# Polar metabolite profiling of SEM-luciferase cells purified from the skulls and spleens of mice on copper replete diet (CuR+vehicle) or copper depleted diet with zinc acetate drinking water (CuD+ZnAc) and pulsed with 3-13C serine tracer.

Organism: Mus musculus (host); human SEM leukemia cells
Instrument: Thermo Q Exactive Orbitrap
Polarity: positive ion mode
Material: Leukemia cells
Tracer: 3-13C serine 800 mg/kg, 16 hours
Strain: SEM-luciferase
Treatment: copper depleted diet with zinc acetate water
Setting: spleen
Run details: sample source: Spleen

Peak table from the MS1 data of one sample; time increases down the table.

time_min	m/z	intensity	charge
5.55	225.193	6.2e4	-
5.57	309.215	6.5e4	-
5.57	258.162	6.4e4	-
5.57	186.112	5.2e4	-
5.59	162.075	7.4e4	-
5.59	294.160	6.6e4	-
5.59	214.088	5.9e4	-
5.61	116.143	1.2e5	-
5.61	158.081	5.7e4	-
5.63	182.190	4.4e5	1
5.63	185.164	2.3e5	-
5.63	753.487	7.4e4	-
5.63	322.063	7.2e4	-
5.63	168.101	5.4e4	-
5.63	170.081	5.3e4	-
5.65	116.107	1.2e5	-
5.65	211.179	1.2e5	-
5.65	244.083	7.7e4	-
5.65	172.141	6.8e4	-
5.65	449.262	6.0e4	-
5.65	678.446	5.8e4	-
5.67	134.117	2.7e5	-
5.67	227.172	7.1e4	-
5.67	209.075	5.4e4	-
5.69	311.026	8.9e4	-
5.71	275.066	1.8e5	-
5.71	386.143	1.2e5	-
5.71	746.531	8.6e4	-
5.71	548.194	7.5e4	-
5.71	448.338	6.3e4	-
5.71	164.006	6.2e4	-
5.71	142.158	5.8e4	-
5.73	160.133	4.4e5	-
5.73	838.884	2.6e5	1
5.73	319.050	1.3e5	-
5.73	232.038	1.2e5	-
5.73	473.235	7.7e4	-
5.73	354.211	7.3e4	-
5.73	205.125	7.1e4	-
5.73	287.243	7.1e4	-
